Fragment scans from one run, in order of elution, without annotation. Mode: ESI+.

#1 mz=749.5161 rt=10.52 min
184.0746 6
319.1712 2
329.2486 2
337.2300 5
338.2289 2
349.2719 4
365.2819 2
365.3056 2
390.1988 2
391.2839 5
392.2819 2
405.2884 2
406.2976 2
407.2375 3
407.3151 1
435.2203 2
435.2709 11
435.3163 2
436.2747 4
443.3516 2
540.4375 1
734.4694 2
746.5287 3
746.6108 2
747.4939 4
747.5411 3
747.5837 2
749.5169 100

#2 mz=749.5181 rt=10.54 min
131.0862 2
140.0703 3
171.1116 3
184.0750 7
337.2311 5
349.2627 3
377.3083 2
387.2806 5
387.7848 3
389.2019 3
389.2995 5
391.2903 9
391.3142 11
395.2625 6
395.3156 5
407.2365 4
417.2968 3
435.2710 18
436.2785 4
725.4570 3
746.4883 6
746.5603 5
746.6086 5
747.4628 4
747.4941 4
747.5324 4
747.5824 10
749.5193 100

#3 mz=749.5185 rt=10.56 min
81.0704 4
184.0719 12
190.0101 5
304.2594 5
365.2601 5
380.1546 4
381.2973 12
387.2765 6
387.7755 6
389.1962 6
389.2945 7
391.2778 5
391.3189 28
392.3247 7
395.3138 11
408.2479 4
435.2706 10
436.2760 7
566.4261 5
566.9343 5
567.4322 6
675.5048 4
745.4688 7
746.4861 5
746.5888 8
747.4722 8
747.5575 7
749.5187 100

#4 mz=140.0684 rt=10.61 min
116.9692 11
140.0676 100

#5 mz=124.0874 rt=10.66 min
80.0524 10
124.0863 100

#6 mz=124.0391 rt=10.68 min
82.9446 4
83.0630 6
124.0406 100

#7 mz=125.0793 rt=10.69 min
80.0494 12
84.0467 8
115.9648 20
116.9746 27
125.0805 100

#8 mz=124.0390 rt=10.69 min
115.9660 4
124.0395 100

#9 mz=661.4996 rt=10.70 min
175.1472 4
188.0857 4
213.1607 4
227.1787 4
302.2846 3
307.2384 3
337.2344 12
347.2533 10
355.2602 5
356.2648 5
357.2754 3
363.2453 3
381.2985 5
385.4105 3
439.6546 3
480.3550 3
496.2649 4
607.3833 5
624.4559 4
627.4894 5
628.4991 3
658.3980 3
658.4651 9
658.4993 8
659.3510 4
659.4268 13
659.4857 27
661.4980 100

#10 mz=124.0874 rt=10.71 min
79.0409 3
80.0523 2
82.0694 4
83.0627 7
96.0510 4
106.0310 2
122.0837 3
124.0866 100

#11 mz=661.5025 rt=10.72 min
109.1002 3
151.1579 4
159.1204 3
178.1217 3
184.0757 3
203.1406 4
232.1375 4
254.1950 4
255.2356 3
295.2330 4
337.2347 38
338.2420 4
347.2570 8
356.2620 3
363.2457 3
381.2573 4
485.2716 4
522.5192 3
551.3177 3
599.3438 4
610.7144 3
619.4346 3
626.5511 3
641.4747 4
644.4178 3
658.4617 13
659.4828 27
661.5030 100

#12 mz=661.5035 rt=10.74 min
118.0911 2
148.1101 2
151.0811 1
155.0696 1
189.1126 2
227.1898 2
249.1662 1
279.2350 2
337.1748 1
337.2331 39
338.2367 8
339.2419 2
347.2541 12
347.3122 2
348.2558 3
365.2637 3
381.3007 2
452.2497 2
496.2703 2
552.3293 2
627.5062 2
658.1281 2
658.4666 6
658.5491 4
659.2848 2
659.4279 4
659.4780 13
661.5011 100

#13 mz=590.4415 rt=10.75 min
109.1003 4
123.1179 4
126.0556 7
135.1186 4
138.0544 22
144.0667 6
147.1171 16
149.1294 5
161.1335 10
162.1338 4
168.0672 10
175.1486 11
186.0779 13
189.1646 5
193.1965 4
201.1680 4
204.0846 53
205.0858 5
215.1787 7
222.0953 14
243.2095 4
259.2375 3
369.3501 100
370.3550 17
371.3589 4
563.2572 3
588.3867 3
590.4374 12

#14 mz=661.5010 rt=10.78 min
125.0962 1
337.1811 3
337.2346 63
338.2380 11
339.2374 4
347.2546 15
348.2602 3
349.2613 2
355.2611 2
363.2552 2
658.4222 2
658.4838 2
659.4426 3
659.4887 4
661.5005 100

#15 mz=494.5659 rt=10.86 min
157.1020 2
176.9926 2
196.1146 2
197.0850 2
203.1038 2
217.1444 2
218.1491 2
270.1834 2
280.1584 2
293.1187 1
297.2084 3
309.2821 1
314.2081 2
317.9682 2
334.1786 1
380.2009 2
396.2604 2
410.3006 2
431.3897 2
434.2963 3
437.2827 2
473.2931 2
473.8277 2
478.3373 2
480.3631 2
492.3461 2
492.4454 2
494.5679 100

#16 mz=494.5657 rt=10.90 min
97.0978 2
111.1188 2
147.0575 2
155.0091 3
175.0428 2
177.1562 1
183.0473 1
190.9187 2
202.1220 2
208.0485 2
210.9704 2
216.1310 2
217.1444 2
242.2826 2
251.0893 2
270.3017 1
296.1919 2
317.6550 2
321.3779 2
366.1852 2
379.3534 2
437.3177 2
447.2597 1
452.1476 2
477.2157 2
488.8426 2
491.5385 2
494.5678 100

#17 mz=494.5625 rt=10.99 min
126.0215 2
147.1219 2
151.9720 2
161.0738 3
181.0501 2
185.1185 2
202.1140 2
217.1469 3
218.1237 2
218.1489 3
228.1396 2
230.1535 4
256.1675 2
258.1830 2
272.3346 2
285.2052 2
285.2585 2
293.1320 2
300.2321 30
312.2364 3
326.9185 2
451.3216 3
462.2699 2
475.7650 2
480.3343 3
492.3638 4
492.4125 2
494.5666 100

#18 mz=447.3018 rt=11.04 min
81.0721 2
83.0870 3
186.0952 5
187.0952 2
188.1034 3
202.1232 5
203.1150 8
215.1265 4
215.1475 3
216.1358 4
230.1482 13
231.1494 21
245.1653 2
261.1944 2
332.1838 2
385.2208 2
389.2174 7
391.2336 3
392.2338 4
403.2415 4
427.3528 4
428.3564 6
429.3659 4
430.2760 2
432.2685 3
445.3304 2
445.3697 4
447.2988 100

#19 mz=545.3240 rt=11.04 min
103.8691 2
133.1031 3
137.0594 4
164.9207 2
174.0972 2
198.9978 3
203.1199 2
217.0129 3
218.1544 2
230.1552 5
255.1540 4
268.1457 3
270.1490 3
280.1357 3
295.1972 3
332.0176 2
338.2452 3
343.2231 3
349.2816 3
355.6772 3
418.3070 3
432.2043 2
461.2510 2
486.3096 3
503.3658 2
542.5449 3
543.3942 13
545.3212 100

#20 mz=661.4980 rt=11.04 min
117.0973 2
123.1139 3
149.1305 2
175.1291 3
199.1166 3
302.0814 3
336.2683 3
337.2361 11
338.2367 3
354.2396 3
379.1783 2
380.2612 3
400.1741 3
401.2278 2
423.3097 3
459.3902 3
501.2782 3
536.4001 3
566.5514 3
579.3663 3
619.3887 3
622.4053 4
624.5385 3
658.4213 4
658.4843 9
659.4279 6
659.4874 20
661.5004 100

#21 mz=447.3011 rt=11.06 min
135.1175 3
165.0895 8
174.0894 4
180.1143 3
188.1019 6
202.1184 8
203.1175 9
204.1261 3
216.1309 8
230.1532 22
231.1502 21
232.1484 5
347.1819 3
347.2104 3
387.2448 3
389.2199 10
391.2412 11
401.2248 3
427.3576 15
428.3678 13
429.3682 6
430.2755 9
431.2753 3
432.2751 4
445.2750 4
445.3057 4
445.3708 4
447.2987 100

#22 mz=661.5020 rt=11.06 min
109.1022 3
147.0528 3
165.0876 6
165.1238 3
177.1314 3
188.1062 3
199.1487 3
210.1019 3
210.9748 3
244.1622 3
325.1898 3
337.2374 7
338.2397 4
363.2582 3
501.4164 4
537.3811 3
542.2695 3
556.4243 3
601.5410 3
624.4247 3
624.7473 3
626.2694 4
640.4527 4
642.4517 3
658.4759 6
659.3640 3
659.4756 14
661.5019 100

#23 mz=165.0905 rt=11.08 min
102.9711 6
120.0826 6
124.0869 8
137.0983 26
138.0989 8
148.0894 18
149.1117 5
165.0906 100

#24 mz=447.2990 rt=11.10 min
97.1021 7
155.0018 5
159.0929 4
164.0851 6
165.0917 40
177.0917 6
183.0454 5
187.0945 6
202.1191 5
205.1179 5
207.1764 4
216.1354 8
230.1466 11
231.1501 15
232.1542 4
245.1658 7
375.2223 4
379.2577 4
389.2177 9
406.2924 4
427.3571 19
428.3629 24
429.3679 14
430.2666 8
431.3777 4
445.3086 7
445.3677 12
447.3014 100

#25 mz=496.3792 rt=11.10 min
123.1221 2
174.0954 2
215.1345 3
218.1539 2
228.1389 6
230.1551 3
241.1418 2
242.2840 3
300.2289 13
326.2399 3
356.2315 2
372.2529 21
373.2531 6
479.3818 3
480.3359 4
494.3953 3
494.4910 3
494.5669 100
496.3780 30

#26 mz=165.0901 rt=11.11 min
80.9478 10
120.0836 18
124.0859 57
137.0977 11
165.0932 100

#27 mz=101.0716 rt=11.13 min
90.0021 9
98.0081 26
101.0714 100

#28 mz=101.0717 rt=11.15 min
89.0048 10
98.0106 9
101.0710 100

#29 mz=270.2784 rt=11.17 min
123.0067 8
125.0587 4
195.9923 7
207.9872 4
229.1335 3
270.2760 100

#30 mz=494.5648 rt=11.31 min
101.0754 1
123.1145 1
197.0810 2
202.1253 1
205.0987 1
212.1074 1
213.0882 1
214.1220 1
215.1318 1
217.1482 1
218.1484 2
226.1269 1
228.1369 2
230.1569 1
270.1931 1
296.1984 1
310.2148 1
337.2721 1
354.1993 1
372.2458 1
382.2323 1
436.3170 2
480.3438 1
481.3454 1
491.3524 1
492.3154 1
492.3732 1
494.5651 100

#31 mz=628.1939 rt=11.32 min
208.0312 14
216.1379 14
223.0638 79
225.0419 34
242.0684 11
267.0004 17
281.0488 27
285.0126 23
297.0835 35
299.0576 24
300.0664 18
355.0662 69
356.0707 41
357.0710 27
358.0723 11
360.0182 13
362.0264 12
371.1025 100
372.0919 37
373.0956 33
374.0856 14
375.0779 12
411.2443 15
429.0868 23
445.1185 11
447.1128 11
611.4995 12
625.4475 16

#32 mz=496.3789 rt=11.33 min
228.1370 2
452.3156 2
494.5655 100
496.3786 50

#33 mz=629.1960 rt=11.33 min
167.0547 10
207.0298 12
216.1393 17
223.0621 56
225.0442 43
226.0434 9
266.9968 13
268.9768 12
285.0033 31
297.0781 19
299.0609 50
300.0608 17
301.0629 13
333.1981 10
355.0662 60
356.0650 33
357.0800 10
359.0293 34
371.0993 100
372.1010 50
373.0991 18
429.0897 16
430.0879 9
445.1164 34
447.1266 14
611.3876 11
626.4318 17
627.4203 19

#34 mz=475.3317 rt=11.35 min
188.1055 2
214.1246 3
215.1312 5
216.1371 2
228.1373 8
230.1479 3
243.1622 6
258.1840 100
259.1917 15
473.3011 14
473.3652 2

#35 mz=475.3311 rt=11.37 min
186.0889 2
189.1093 3
201.1113 2
202.1204 3
214.1228 2
215.1293 6
216.1362 3
228.1331 5
242.1498 3
243.1572 3
244.1582 2
258.1846 100
259.1894 28
473.2996 14
473.3747 2

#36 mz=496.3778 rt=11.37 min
202.1225 2
218.1533 3
338.2438 3
436.3191 3
452.3173 4
494.5658 100
496.3775 51

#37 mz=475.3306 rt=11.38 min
81.0719 2
123.1176 2
147.9901 3
155.0241 3
160.0735 3
184.9538 2
199.0470 2
202.1530 2
213.1821 2
213.7945 2
214.1204 3
215.1305 10
216.1320 3
226.1526 3
228.1370 8
243.1633 3
244.0177 2
258.1840 100
259.1851 22
259.7849 2
357.1756 2
403.3415 3
432.9907 2
446.7152 3
470.2491 2
473.2982 24
473.3582 5

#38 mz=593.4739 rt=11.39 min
121.0997 3
125.0959 3
140.1482 2
145.0881 3
221.9421 2
278.2214 2
279.2316 3
280.2345 2
294.1052 3
295.2210 2
313.2179 2
315.1922 3
321.2404 6
356.0857 2
559.4678 4
572.4365 2
575.4946 3
575.5228 2
577.4804 3
577.5768 2
578.4919 3
590.3613 2
590.4544 5
591.2898 3
591.4197 7
591.4516 9
591.5416 2
593.4760 100

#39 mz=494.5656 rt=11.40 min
132.9963 1
137.1308 1
170.9794 1
200.1546 1
201.1203 2
209.1628 1
216.1386 4
217.1466 1
226.1229 1
230.1521 2
241.1426 1
242.2877 1
271.3260 1
305.2527 1
324.2322 1
327.2277 1
338.2414 1
380.2649 1
384.2555 1
410.2664 1
414.3049 1
415.3126 1
433.2654 1
436.3169 1
469.3795 1
480.3554 1
492.3435 2
494.5649 100

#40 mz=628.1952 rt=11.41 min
187.1498 13
201.0251 10
216.1364 19
223.0632 42
224.0607 10
225.0432 49
264.1800 11
268.9756 13
281.0531 14
285.0064 13
297.0895 12
299.0618 48
355.0693 36
357.0719 22
371.0996 100
372.1010 28
373.1020 27
374.0992 11
445.1168 10
446.1073 12
488.3764 10
604.4310 10
624.4537 13
625.3997 12
625.4536 17
626.3633 11
626.4271 18
626.4759 11

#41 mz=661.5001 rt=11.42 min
149.1287 1
166.1262 1
172.0749 1
179.0338 1
252.0835 1
280.1308 1
280.2318 2
315.1410 1
330.1723 1
343.2249 1
343.2654 1
344.3118 1
374.7365 1
378.3906 1
479.3351 1
495.2765 1
531.1764 1
541.4984 1
580.4269 1
623.4591 1
626.5016 1
643.5071 1
647.4525 1
657.4696 1
658.4495 1
658.4873 1
659.4767 6
661.5028 100

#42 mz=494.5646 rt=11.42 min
81.0703 1
178.0539 1
184.0680 1
184.8724 1
201.1145 2
202.1216 2
203.1087 1
204.1231 1
211.1339 1
215.1335 1
216.1362 5
218.1576 3
218.9933 1
219.1557 1
225.1300 1
283.1669 1
297.1559 1
338.7604 1
368.2195 1
381.2440 1
396.2507 1
397.4003 1
402.4309 1
412.2855 1
436.3407 1
492.3455 1
492.3802 1
494.5652 100

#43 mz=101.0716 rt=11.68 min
98.0111 16
101.0709 100

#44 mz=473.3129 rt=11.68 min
179.0918 8
183.0437 11
187.1147 6
188.1112 7
225.1148 8
234.1485 6
242.1552 6
249.0656 12
256.1657 10
271.1778 6
284.8208 6
285.0876 7
305.1334 15
327.3003 6
333.3130 6
357.1940 8
361.1884 31
362.1929 8
374.2063 7
415.2380 8
416.2493 8
417.2447 28
418.2622 8
428.2860 6
443.2621 7
470.3251 6
471.3405 34
473.3153 100

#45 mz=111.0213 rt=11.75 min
81.9163 7
87.0088 17
92.9525 15
96.9263 18
97.0103 100
98.0091 27
100.0102 18
106.0139 31
107.0113 17
109.0195 23

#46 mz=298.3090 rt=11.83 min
116.9605 3
129.0632 5
130.0897 5
182.9973 3
184.8553 4
184.8873 7
211.1481 4
237.9293 3
251.9136 3
279.2189 5
282.2802 2
283.8936 3
298.3072 100

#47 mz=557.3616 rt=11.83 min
229.0463 4
264.2674 3
284.1016 6
309.1171 3
319.2981 3
335.1602 3
337.1200 2
351.1583 6
352.1621 3
365.1622 3
366.1738 4
377.1662 7
418.2124 3
419.2235 12
420.2275 6
421.2426 3
423.2654 3
459.3010 3
488.2955 3
489.2973 6
493.2601 3
539.3471 3
541.4948 3
542.3544 3
554.5441 3
555.1895 3
555.3941 5
557.3605 100

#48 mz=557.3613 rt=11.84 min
97.0776 4
120.0834 4
184.8879 3
221.2120 3
269.0827 4
281.3002 4
300.2862 4
304.1377 4
311.1306 4
313.2782 4
351.1546 7
352.1556 4
365.1708 9
369.1852 4
377.1604 9
378.1417 4
415.2835 4
418.2079 8
419.2189 28
420.2236 15
421.2306 7
429.3888 4
460.3200 4
486.3824 4
488.9942 5
489.2947 10
555.4302 5
557.3594 100

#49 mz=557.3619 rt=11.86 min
83.0869 3
147.1102 3
228.0779 3
279.2341 3
284.1046 4
297.1095 5
298.3056 5
300.2845 5
349.1821 4
351.1562 5
352.1598 4
365.1706 4
382.2040 3
403.2333 3
415.2770 4
418.2139 3
419.2171 13
420.2229 13
421.2307 3
445.2340 3
488.2853 3
489.3109 5
489.8120 4
510.1908 3
536.4374 3
555.3016 5
555.5266 5
557.3627 100

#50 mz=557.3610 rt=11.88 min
84.0518 5
119.0740 5
159.1129 5
171.1163 5
172.0582 5
183.0537 5
218.0464 5
218.1693 8
230.9519 5
242.0636 5
277.1201 5
300.2885 8
352.1712 5
366.1796 6
371.1157 7
377.1608 5
377.1856 5
378.3721 6
401.2104 6
415.2822 5
419.2140 11
420.2230 12
493.6765 5
514.3821 6
546.9028 6
554.5534 6
555.4428 10
557.3599 100

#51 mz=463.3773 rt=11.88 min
97.1010 12
127.0812 17
139.0750 27
139.1165 8
146.1040 10
161.1341 17
165.0807 8
167.0702 9
167.1468 9
212.9236 8
225.1037 8
249.2249 11
263.1928 9
264.2675 11
301.3011 8
319.2928 12
369.6704 13
372.1071 9
379.7464 8
410.0353 10
417.3683 11
418.3606 8
418.6989 10
428.2557 8
447.3349 10
460.3888 8
461.3736 12
463.3730 100

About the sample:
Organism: Mus musculus
Mass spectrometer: maXis
Preparation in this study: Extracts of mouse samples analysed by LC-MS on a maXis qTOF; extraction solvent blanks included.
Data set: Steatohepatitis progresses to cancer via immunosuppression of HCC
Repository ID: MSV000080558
